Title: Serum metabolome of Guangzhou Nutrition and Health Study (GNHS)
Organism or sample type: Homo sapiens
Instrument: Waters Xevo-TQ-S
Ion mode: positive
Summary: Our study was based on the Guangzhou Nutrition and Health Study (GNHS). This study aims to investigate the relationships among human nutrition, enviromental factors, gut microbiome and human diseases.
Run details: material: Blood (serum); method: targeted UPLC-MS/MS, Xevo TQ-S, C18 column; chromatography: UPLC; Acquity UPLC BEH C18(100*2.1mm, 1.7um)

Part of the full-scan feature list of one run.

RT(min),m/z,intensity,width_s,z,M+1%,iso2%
3.06,317.100,2.8e5,3,-,-,-
3.12,131.900,1.5e4,1,-,-,-
3.12,287.100,3.4e3,2,-,-,-
3.13,383.200,1.7e5,3,-,-,-
3.24,287.100,6.3e3,8,-,-,-
3.25,317.100,9.8e5,3,-,-,-
3.26,403.100,1.1e6,3,-,-,-
3.26,397.200,9.0e3,2,-,-,-
3.27,353.200,2.4e3,1,-,-,-
3.30,383.200,6.4e3,2,-,-,-
3.33,306.100,1.2e4,2,-,-,-
3.34,397.200,1.8e4,2,-,-,-
3.37,383.200,4.1e3,4,-,-,-
3.38,318.100,1.2e4,2,-,-,-
3.49,356.100,9.7e3,4,-,-,-
3.50,397.200,7.4e3,2,-,-,-
3.51,287.100,1.0e4,3,-,-,-
3.53,131.900,6.4e3,3,-,-,-
3.56,353.200,4.0e6,3,-,-,-
3.61,397.200,2.9e5,3,-,-,-
3.62,403.100,2.2e4,2,-,-,-
3.65,131.900,1.6e4,4,-,-,-
3.70,353.200,1.6e4,2,-,-,-
3.79,287.100,5.8e3,1,-,-,-
3.81,317.100,1.7e3,2,-,-,-
3.82,397.200,3.0e3,2,-,-,-
3.84,403.100,3.9e4,3,-,-,-
3.88,317.100,3.5e3,2,-,-,-
3.90,131.900,8.8e3,4,-,-,-
3.94,317.100,4.7e3,2,-,-,-
3.96,356.100,4.8e3,3,-,-,-
4.02,356.100,1.5e4,2,-,-,-
4.03,353.200,4.6e3,1,-,-,-
4.05,131.900,9.6e3,3,-,-,-
4.12,317.100,1.1e4,2,-,-,-
4.21,356.100,1.9e4,1,-,-,-
4.22,131.900,1.1e4,2,-,-,-
